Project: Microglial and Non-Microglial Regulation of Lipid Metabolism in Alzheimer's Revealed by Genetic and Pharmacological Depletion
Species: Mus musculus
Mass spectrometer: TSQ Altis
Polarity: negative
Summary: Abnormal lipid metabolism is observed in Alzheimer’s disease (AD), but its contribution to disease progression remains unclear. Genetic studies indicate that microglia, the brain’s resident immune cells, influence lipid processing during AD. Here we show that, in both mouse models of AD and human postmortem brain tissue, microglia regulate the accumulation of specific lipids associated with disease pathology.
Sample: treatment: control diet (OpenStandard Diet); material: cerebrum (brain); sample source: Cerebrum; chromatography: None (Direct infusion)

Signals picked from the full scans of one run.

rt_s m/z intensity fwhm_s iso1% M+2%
51 678.0 1.1e5 4 - -
51 889.8 9.5e4 18 - -
51 630.5 9.3e4 6 - -
51 627.4 8.9e4 10 - -
51 804.8 8.5e4 9 - -
51 771.2 8.0e4 9 - -
51 911.5 6.8e4 13 72 -
51 864.3 6.7e4 8 - -
51 882.3 6.6e4 13 - -
51 664.8 6.3e4 7 - -
51 781.9 5.9e4 6 - -
51 700.9 1.1e5 14 - -
51 785.0 9.5e4 18 - -
51 965.7 7.5e4 5 - -
51 847.5 6.4e4 10 - -
51 930.0 5.3e4 5 - -
51 768.2 5.3e4 4 - -
52 737.9 1.0e5 6 - -
52 796.1 8.3e4 5 - -
52 637.9 8.2e4 9 - -
52 654.2 8.0e4 8 - -
52 857.2 7.4e4 9 - -
52 848.2 7.3e4 6 - -
52 810.2 6.5e4 8 - -
52 973.2 5.8e4 14 - -
52 813.2 5.6e4 7 - -
52 906.3 4.9e4 7 - -
53 687.7 1.7e5 4 63 -
53 974.5 7.2e4 10 - -
53 758.4 6.9e4 7 - -
54 943.5 7.9e4 6 - -
54 815.8 6.4e4 8 - -
55 684.6 1.3e5 10 - -
55 761.0 9.0e4 6 - -
55 859.5 6.9e4 10 - -
55 979.0 6.0e4 7 84 -
55 626.9 1.0e5 15 - -
55 879.6 8.6e4 5 - -
55 647.3 8.2e4 6 - -
56 982.1 4.9e4 15 - -
57 705.6 5.8e4 3 - -
58 692.5 7.3e4 6 - -
